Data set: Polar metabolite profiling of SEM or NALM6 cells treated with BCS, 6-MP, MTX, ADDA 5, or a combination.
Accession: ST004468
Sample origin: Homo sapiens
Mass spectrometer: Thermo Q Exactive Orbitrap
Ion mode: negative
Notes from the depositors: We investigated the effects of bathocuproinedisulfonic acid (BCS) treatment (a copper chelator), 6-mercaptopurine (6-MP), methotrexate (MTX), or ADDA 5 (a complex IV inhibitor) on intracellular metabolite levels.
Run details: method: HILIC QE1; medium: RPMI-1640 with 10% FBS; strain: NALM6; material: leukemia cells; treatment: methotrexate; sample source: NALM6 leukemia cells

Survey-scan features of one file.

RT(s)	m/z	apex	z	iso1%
384	138.002	2.8e6	1	13
384	181.992	2.8e6	-	-
384	403.061	2.7e6	1	12
384	409.044	2.5e6	1	17
384	262.065	2.4e6	-	-
384	228.997	2.3e6	1	10
384	586.993	2.2e6	1	17
384	320.044	1.9e6	1	36
384	382.966	1.9e6	1	17
384	461.075	1.8e6	-	-
384	257.031	1.7e6	-	-
384	230.067	1.7e6	-	-
384	363.038	1.7e6	1	3
384	382.064	1.6e6	1	13
384	277.038	1.5e6	-	-
384	323.043	1.5e6	-	-
384	259.046	1.5e6	-	-
384	364.053	1.4e6	-	-
384	167.005	1.3e6	-	-
384	375.075	1.3e6	-	-
384	549.988	1.2e6	1	17
384	113.025	1.2e6	-	-
384	406.993	1.1e6	-	-
384	381.080	1.1e6	-	-
384	492.068	1.1e6	-	-
384	276.988	1.1e6	-	-
384	243.051	1.0e6	-	-
384	229.987	1.0e6	-	-
384	245.031	1.0e6	-	-
384	233.048	1.0e6	-	-
384	304.049	1.0e6	-	-
384	123.056	9.8e5	-	-
384	215.020	9.1e5	-	-
384	123.015	8.6e5	-	-
384	389.054	8.5e5	-	-
384	406.068	8.1e5	-	-
384	293.176	7.6e5	-	-
384	263.023	7.2e5	-	-
384	319.048	7.1e5	-	-
384	260.994	7.1e5	-	-
384	373.023	6.8e5	-	-
384	405.048	6.8e5	-	-
384	168.013	6.8e5	-	-
384	229.036	6.7e5	-	-
384	380.987	6.1e5	-	-
384	294.994	6.0e5	-	-
384	183.030	5.9e5	-	-
384	449.075	5.3e5	-	-
384	131.035	5.0e5	-	-
384	158.046	4.9e5	-	-
384	248.046	4.9e5	-	-
384	433.044	4.6e5	-	-
384	199.025	4.6e5	-	-
384	425.004	4.5e5	-	-
384	193.024	4.5e5	-	-
384	357.095	4.5e5	-	-
384	790.938	4.4e5	-	-
384	286.057	4.3e5	-	-
384	460.079	4.2e5	-	-
384	321.027	4.2e5	-	-
384	347.043	4.1e5	-	-
384	363.076	3.9e5	-	-
385	86.025	1.8e6	-	-
385	118.015	1.1e6	-	-
385	98.025	9.6e5	-	-
385	151.997	8.9e5	-	-
385	106.041	4.6e5	-	-
385	202.036	4.2e5	-	-
385	216.015	4.0e5	-	-
390	403.061	2.2e6	-	-
390	270.008	1.4e6	-	-
392	261.062	7.0e6	-	-
392	391.034	4.0e6	-	-
392	320.063	3.8e6	-	-
392	362.085	2.8e6	-	-
392	305.033	2.8e6	-	-
392	327.048	1.9e6	1	13
392	189.052	1.1e6	-	-
392	290.100	8.9e5	-	-
392	463.133	8.0e5	-	-
392	319.079	7.1e5	-	-
392	408.060	5.4e5	1	27
392	152.059	5.2e5	-	-
393	245.972	6.7e5	-	-
393	85.004	1.3e6	-	-
393	82.030	1.0e6	-	-
393	130.022	8.9e5	-	-
393	74.025	5.5e5	-	-
393	212.075	5.5e5	-	-
393	192.040	5.4e5	-	-
393	81.046	5.2e5	-	-
393	111.020	4.7e5	-	-
393	116.035	4.4e5	-	-
395	493.065	1.6e6	-	-
395	346.079	1.4e6	1	15
395	126.020	1.2e6	-	-
395	377.074	8.8e5	1	5
395	83.025	8.3e5	-	-
395	215.020	8.2e5	-	-
395	455.041	7.7e5	1	10
395	166.015	7.7e5	-	-
395	335.063	7.5e5	-	-
395	114.020	6.9e5	-	-
395	511.076	5.7e5	-	-
395	350.073	5.2e5	-	-
395	193.008	5.1e5	-	-
395	389.074	4.9e5	-	-
395	421.044	4.9e5	-	-
395	188.020	4.2e5	-	-
395	199.025	3.9e5	-	-
398	362.085	1.0e6	-	-
398	94.981	7.0e6	-	-
398	365.054	6.5e6	1	10
398	431.077	5.2e6	-	-
398	364.991	5.0e6	-	-
398	138.020	4.7e6	-	-
398	381.049	4.3e6	1	12
398	127.004	3.8e6	-	-
398	231.051	3.8e6	1	9
398	181.992	3.7e6	-	-
398	362.042	3.6e6	-	-
398	277.038	3.4e6	1	9
398	465.070	3.3e6	1	18
398	138.986	3.0e6	-	-
398	138.002	3.0e6	-	-
398	153.019	3.0e6	-	-
398	201.041	2.9e6	-	-
398	106.996	2.8e6	-	-
398	195.051	2.5e6	-	-
398	123.999	2.5e6	-	-
398	353.054	2.2e6	1	12
398	382.966	2.1e6	1	14
398	209.030	2.1e6	-	-
398	233.031	2.0e6	-	-
398	437.075	1.9e6	1	16
398	378.049	1.9e6	1	13
398	229.959	1.9e6	-	-
398	246.062	1.7e6	1	15
398	383.065	1.7e6	-	-
398	402.992	1.6e6	-	-
398	367.069	1.6e6	-	-
398	155.993	1.5e6	-	-
398	202.036	1.5e6	-	-
398	426.938	1.4e6	-	-
398	350.054	1.4e6	-	-
398	192.023	1.4e6	-	-
398	276.988	1.3e6	-	-
398	467.086	1.3e6	1	24
398	380.065	1.3e6	-	-
398	229.977	1.3e6	-	-
398	113.025	1.2e6	-	-
398	362.054	1.2e6	1	21
398	159.030	1.2e6	-	-
398	334.059	1.1e6	-	-
398	151.996	1.1e6	-	-
398	157.062	1.1e6	-	-
398	393.050	1.0e6	-	-
398	125.024	1.0e6	-	-
398	292.068	1.0e6	-	-
398	294.083	1.0e6	-	-
398	330.047	9.9e5	-	-
398	349.014	9.4e5	-	-
398	345.075	9.3e5	-	-
398	168.013	9.1e5	-	-
398	373.070	9.0e5	-	-
398	83.014	8.8e5	-	-
398	377.054	8.7e5	-	-
398	305.052	8.7e5	-	-
398	170.994	8.6e5	-	-
398	165.067	8.6e5	-	-
398	276.041	8.4e5	-	-
398	333.028	8.3e5	-	-
398	380.987	8.3e5	-	-
398	464.073	8.3e5	-	-
398	245.031	8.1e5	-	-
398	325.998	7.8e5	-	-
398	185.969	7.7e5	-	-
398	234.062	7.7e5	-	-
398	328.014	7.5e5	-	-
398	144.030	7.5e5	-	-
398	185.987	7.2e5	-	-
398	189.041	7.1e5	-	-
398	140.035	7.0e5	-	-
398	263.041	6.9e5	-	-
398	135.056	6.8e5	-	-
398	352.058	6.8e5	-	-
398	172.958	6.7e5	-	-
398	217.036	6.4e5	-	-
398	248.046	6.3e5	-	-
398	200.998	6.3e5	-	-
398	790.939	6.2e5	-	-
398	351.012	6.0e5	-	-
398	192.030	6.0e5	-	-
398	212.057	5.8e5	-	-
398	156.030	5.6e5	-	-
398	421.080	5.5e5	-	-
398	183.030	5.5e5	-	-
398	321.066	5.4e5	-	-
398	393.079	5.4e5	-	-
398	364.070	5.3e5	-	-
398	349.058	5.3e5	-	-
398	351.038	5.3e5	-	-
398	303.975	5.0e5	-	-
398	245.078	5.0e5	-	-
398	433.081	5.0e5	-	-
398	485.127	4.8e5	-	-
398	405.069	4.8e5	-	-
398	163.077	4.8e5	-	-
398	808.120	4.6e5	-	-
398	284.042	4.6e5	-	-
398	132.030	4.6e5	-	-
398	224.003	4.6e5	-	-
398	405.084	4.6e5	-	-
398	361.058	4.6e5	-	-
398	161.046	4.5e5	-	-
398	436.078	4.4e5	-	-
398	353.009	4.4e5	-	-
398	276.073	4.3e5	-	-
398	376.033	4.3e5	-	-
398	157.014	4.3e5	-	-
398	347.043	4.2e5	-	-
398	243.062	4.2e5	-	-
398	232.046	4.2e5	-	-
398	379.069	4.1e5	-	-
398	375.039	4.1e5	-	-
398	137.025	4.0e5	-	-
398	120.999	4.0e5	-	-
398	369.085	4.0e5	-	-
398	414.078	4.0e5	-	-
398	239.067	4.0e5	-	-
398	348.038	4.0e5	-	-
398	264.073	3.9e5	-	-
398	221.030	3.9e5	-	-
398	164.039	3.9e5	-	-
398	342.045	3.8e5	-	-
400	133.014	4.7e6	-	-
400	87.009	4.0e6	-	-
400	111.009	3.9e6	-	-
400	206.031	3.0e6	-	-
400	109.041	2.7e6	-	-
400	167.005	2.2e6	-	-
400	162.041	2.2e6	-	-
400	153.031	2.1e6	-	-
400	110.025	1.9e6	-	-
400	255.233	1.7e6	-	-
400	175.025	1.7e6	-	-
400	350.976	1.4e6	1	13
400	219.051	1.3e6	-	-
400	100.041	1.2e6	-	-
400	71.014	1.1e6	-	-
400	161.009	1.0e6	-	-
400	174.041	1.0e6	-	-
400	403.556	9.6e5	2	56
400	122.025	9.5e5	-	-
400	123.015	9.4e5	-	-
400	376.050	8.1e5	-	-
400	152.035	7.3e5	-	-
400	102.020	6.7e5	-	-
400	375.086	6.6e5	-	-
400	183.041	6.3e5	-	-
400	258.023	6.1e5	-	-
400	116.983	5.9e5	-	-
400	242.177	5.9e5	-	-
400	183.013	5.5e5	-	-
400	142.015	5.4e5	-	-
400	213.041	5.4e5	-	-
400	198.005	5.3e5	-	-
400	340.078	5.3e5	-	-
400	379.033	5.2e5	-	-
400	251.998	5.1e5	-	-
400	305.024	5.1e5	-	-
400	151.051	5.0e5	-	-
400	122.991	5.0e5	-	-
400	222.062	4.4e5	-	-
400	132.019	4.3e5	-	-
400	160.025	4.2e5	-	-
400	182.046	4.1e5	-	-
400	158.046	4.1e5	-	-
400	169.014	4.0e5	-	-
400	125.036	3.9e5	-	-
401	327.058	1.6e6	-	-
401	163.017	8.3e5	-	-
403	339.074	4.4e6	-	-
403	338.078	1.2e6	-	-
403	293.069	9.8e5	-	-
405	135.025	1.6e6	-	-
405	135.035	1.2e6	-	-
405	129.031	9.7e5	-	-
405	283.265	6.3e5	-	-
405	322.994	4.0e5	-	-
406	245.044	3.1e6	1	7
406	320.998	4.6e6	-	-
406	327.057	4.0e6	1	12
406	117.019	2.0e6	-	-
406	365.084	1.7e6	-	-
406	318.083	8.7e5	-	-
406	329.073	8.5e5	-	-
406	231.032	4.9e5	-	-
406	169.008	4.8e5	-	-
406	404.057	3.8e5	-	-
413	308.067	6.8e6	-	-
413	327.057	6.3e6	1	16
413	263.058	6.1e6	1	6
413	336.062	5.9e6	-	-
413	349.039	5.7e6	-	-
413	341.019	5.0e6	1	14
413	341.975	4.9e6	-	-
413	320.998	4.8e6	-	-
413	321.045	4.2e6	-	-
413	363.038	3.9e6	-	-
413	313.024	3.0e6	1	8
413	127.004	3.0e6	-	-
413	369.014	3.0e6	1	16
413	291.053	2.6e6	-	-
413	229.959	2.5e6	1	2
413	316.991	1.7e6	-	-
413	355.052	1.7e6	1	4
413	291.084	1.7e6	-	-
413	293.050	1.6e6	1	3
413	250.984	1.5e6	-	-
413	255.233	1.5e6	1	23
413	299.062	1.4e6	-	-
413	487.041	1.4e6	1	31
413	323.062	1.4e6	-	-
413	323.008	1.3e6	1	9
413	262.062	1.3e6	-	-
413	229.977	1.3e6	-	-
413	329.073	1.2e6	-	-
413	230.067	1.2e6	-	-
413	366.971	1.1e6	-	-
413	362.042	1.1e6	-	-
413	351.055	1.1e6	-	-
413	418.996	1.0e6	1	12
413	276.988	1.0e6	-	-
413	273.073	9.7e5	1	7
413	350.976	9.4e5	1	18
413	465.070	9.0e5	-	-
413	295.013	8.9e5	-	-
413	446.991	8.7e5	1	6
413	247.046	8.5e5	-	-
413	231.051	8.4e5	-	-
413	664.119	8.0e5	1	22
413	371.030	7.9e5	-	-
413	348.057	7.8e5	1	25
413	277.038	7.5e5	-	-
413	459.046	7.5e5	1	10
413	302.052	7.5e5	-	-
413	293.069	7.3e5	-	-
413	373.948	7.2e5	-	-
413	330.047	7.0e5	-	-
413	299.035	6.5e5	-	-
413	515.035	6.3e5	1	18
413	229.987	6.3e5	-	-
413	283.265	6.3e5	-	-
413	294.084	6.2e5	-	-
413	413.067	6.2e5	-	-
413	391.002	6.1e5	1	29
413	428.095	5.9e5	1	9
413	245.030	5.6e5	-	-
413	249.043	5.3e5	-	-
413	595.110	5.2e5	1	16
413	563.949	5.2e5	-	-
413	365.013	5.2e5	-	-
413	233.031	4.9e5	-	-
413	343.034	4.9e5	-	-
413	351.012	4.7e5	-	-
413	352.058	4.7e5	-	-
413	291.073	4.7e5	-	-
413	228.997	4.4e5	-	-
413	275.980	4.4e5	-	-
413	247.063	4.2e5	-	-
413	353.019	4.1e5	-	-
413	394.009	4.1e5	-	-
413	325.059	3.9e5	-	-
413	333.028	3.9e5	-	-
414	154.999	3.5e6	-	-
416	250.985	2.4e6	-	-
416	259.977	1.6e6	-	-
416	350.976	1.3e6	-	-
416	229.987	7.5e5	-	-
416	250.065	6.0e5	-	-
416	362.993	4.9e5	-	-
416	273.977	4.7e5	-	-
416	264.073	3.8e5	-	-
419	249.062	6.2e6	-	-
419	396.960	5.4e6	1	19
419	263.058	4.9e6	-	-
419	327.057	4.3e6	1	17
419	250.984	3.7e6	1	12
419	364.991	2.9e6	-	-
419	229.959	1.7e6	-	-
419	357.058	1.7e6	1	23
419	261.062	1.7e6	-	-
419	382.966	1.5e6	-	-
419	348.057	1.5e6	-	-
419	353.054	1.4e6	-	-
419	277.057	1.2e6	-	-
419	380.986	1.2e6	-	-
419	229.977	1.1e6	-	-
419	231.051	1.0e6	-	-
